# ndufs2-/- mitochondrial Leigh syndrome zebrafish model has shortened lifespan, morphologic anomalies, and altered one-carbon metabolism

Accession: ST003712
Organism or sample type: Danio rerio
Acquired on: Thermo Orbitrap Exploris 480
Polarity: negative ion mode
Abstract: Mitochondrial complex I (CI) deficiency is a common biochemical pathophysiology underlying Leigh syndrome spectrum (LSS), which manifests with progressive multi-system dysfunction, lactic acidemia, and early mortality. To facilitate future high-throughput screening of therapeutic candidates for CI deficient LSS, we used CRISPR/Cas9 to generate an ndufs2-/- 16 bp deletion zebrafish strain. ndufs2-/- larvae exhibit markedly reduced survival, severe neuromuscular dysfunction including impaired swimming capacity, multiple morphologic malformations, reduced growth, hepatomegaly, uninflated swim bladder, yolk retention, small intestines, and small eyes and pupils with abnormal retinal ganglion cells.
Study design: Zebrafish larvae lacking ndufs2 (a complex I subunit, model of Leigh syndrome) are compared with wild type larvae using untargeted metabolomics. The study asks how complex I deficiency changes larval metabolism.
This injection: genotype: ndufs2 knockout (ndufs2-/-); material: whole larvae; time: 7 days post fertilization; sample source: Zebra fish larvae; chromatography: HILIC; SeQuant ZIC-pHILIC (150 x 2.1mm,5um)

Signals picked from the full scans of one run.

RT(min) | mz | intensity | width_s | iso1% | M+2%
9.04 | 194.944 | 4.3e5 | 9 | - | -
9.04 | 239.024 | 3.8e5 | 11 | - | -
9.04 | 524.000 | 3.5e5 | 10 | - | -
9.04 | 318.862 | 2.8e5 | 7 | - | -
9.04 | 177.034 | 2.1e5 | 10 | - | -
9.04 | 452.803 | 2.1e5 | 10 | - | -
9.04 | 286.069 | 1.8e5 | 11 | - | -
9.04 | 534.806 | 1.7e5 | 14 | - | -
9.04 | 282.840 | 1.6e5 | 7 | - | -
9.04 | 238.982 | 1.4e5 | 14 | - | -
9.07 | 140.918 | 2.3e6 | 6 | - | -
9.07 | 256.237 | 2.1e6 | 9 | - | -
9.07 | 439.097 | 1.7e6 | 6 | 18 | 8
9.07 | 254.914 | 1.3e6 | 21 | - | -
9.07 | 227.998 | 5.3e5 | 16 | - | -
9.07 | 122.907 | 5.1e5 | 11 | - | -
9.07 | 253.087 | 4.6e5 | 9 | - | -
9.07 | 191.998 | 3.4e5 | 9 | - | -
9.07 | 325.185 | 2.5e5 | 27 | - | -
9.07 | 545.982 | 2.4e5 | 10 | - | -
9.07 | 959.815 | 2.1e5 | 11 | - | -
9.07 | 197.896 | 1.5e5 | 17 | - | -
9.09 | 175.045 | 8.2e5 | 9 | - | -
9.09 | 172.026 | 6.5e5 | 11 | - | -
9.09 | 622.071 | 2.8e5 | 13 | - | -
9.09 | 203.020 | 2.1e5 | 19 | - | -
9.09 | 286.105 | 1.9e5 | 16 | - | -
9.09 | 314.881 | 1.8e5 | 19 | - | -
9.09 | 363.125 | 1.7e5 | 11 | - | -
9.11 | 289.116 | 1.3e6 | 10 | 9 | -
9.11 | 196.895 | 1.1e6 | 19 | - | -
9.11 | 185.010 | 8.1e5 | 14 | - | -
9.11 | 445.159 | 4.1e5 | 11 | - | -
9.11 | 176.927 | 3.3e5 | 10 | - | -
9.11 | 96.960 | 2.8e5 | 16 | - | -
9.11 | 197.013 | 2.7e5 | 9 | - | -
9.11 | 271.106 | 2.5e5 | 10 | - | -
9.11 | 261.039 | 2.5e5 | 11 | - | -
9.11 | 387.093 | 2.2e5 | 9 | - | -
9.11 | 160.026 | 1.9e5 | 17 | - | -
9.11 | 198.018 | 1.9e5 | 10 | - | -
9.11 | 120.013 | 1.7e5 | 9 | - | -
9.11 | 1047.070 | 1.5e5 | 9 | - | -
9.14 | 261.008 | 7.3e5 | 10 | - | -
9.14 | 240.019 | 6.6e5 | 10 | - | -
9.14 | 291.030 | 5.0e5 | 11 | - | -
9.14 | 390.039 | 4.1e5 | 11 | - | -
9.14 | 127.052 | 1.8e5 | 14 | - | -
9.16 | 103.004 | 1.7e6 | 10 | - | -
9.16 | 1047.252 | 4.0e5 | 44 | - | -
9.16 | 241.060 | 2.4e5 | 17 | - | -
9.16 | 292.062 | 1.8e5 | 11 | - | -
9.16 | 302.100 | 1.6e5 | 16 | - | -
9.19 | 183.007 | 9.2e5 | 10 | - | -
9.19 | 415.148 | 7.6e5 | 11 | 22 | -
9.19 | 519.053 | 5.6e5 | 9 | - | -
9.19 | 357.060 | 5.4e5 | 9 | - | -
9.19 | 242.992 | 4.4e5 | 9 | - | -
9.19 | 102.028 | 3.7e5 | 10 | - | -
9.19 | 476.959 | 3.2e5 | 11 | - | -
9.19 | 360.142 | 2.5e5 | 17 | - | -
9.19 | 298.071 | 2.4e5 | 7 | - | -
9.19 | 434.865 | 2.2e5 | 27 | - | -
9.19 | 478.923 | 1.8e5 | 16 | - | -
9.19 | 380.946 | 1.8e5 | 11 | - | -
9.19 | 352.862 | 1.7e5 | 27 | - | -
9.19 | 467.078 | 1.5e5 | 9 | - | -
9.19 | 450.839 | 1.5e5 | 29 | - | -
9.19 | 364.986 | 1.5e5 | 9 | - | -
9.21 | 261.074 | 1.3e6 | 13 | 12 | -
9.21 | 629.137 | 1.3e6 | 10 | 19 | -
9.21 | 378.982 | 8.0e5 | 10 | - | -
9.21 | 281.046 | 5.3e5 | 11 | - | -
9.21 | 207.015 | 4.8e5 | 16 | - | -
9.21 | 284.948 | 4.5e5 | 7 | - | -
9.21 | 314.020 | 4.1e5 | 10 | - | -
9.21 | 394.956 | 3.2e5 | 9 | - | -
9.21 | 336.888 | 2.8e5 | 24 | - | -
9.21 | 527.114 | 2.8e5 | 10 | - | -
9.21 | 338.989 | 2.3e5 | 9 | - | -
9.21 | 389.061 | 1.9e5 | 21 | - | -
9.21 | 213.986 | 1.7e5 | 7 | - | -
9.21 | 359.050 | 1.6e5 | 9 | - | -
9.21 | 267.019 | 1.6e5 | 9 | - | -
9.21 | 498.941 | 1.5e5 | 10 | - | -
9.21 | 264.974 | 1.5e5 | 9 | - | -
9.23 | 387.011 | 1.2e6 | 9 | - | -
9.23 | 549.064 | 7.1e5 | 9 | - | -
9.23 | 130.999 | 4.7e5 | 9 | - | -
9.23 | 199.002 | 2.9e5 | 9 | - | -
9.23 | 506.970 | 1.6e5 | 10 | - | -
9.23 | 514.915 | 1.5e5 | 7 | - | -
9.26 | 241.013 | 1.2e6 | 9 | - | -
9.26 | 408.993 | 4.0e5 | 11 | - | -
9.26 | 579.075 | 3.3e5 | 7 | - | -
9.26 | 167.002 | 2.8e5 | 4 | - | -
9.26 | 350.103 | 2.5e5 | 9 | - | -
9.26 | 285.272 | 2.3e5 | 33 | - | -
9.28 | 319.044 | 1.2e6 | 14 | 9 | -
9.28 | 336.132 | 2.8e5 | 16 | - | -
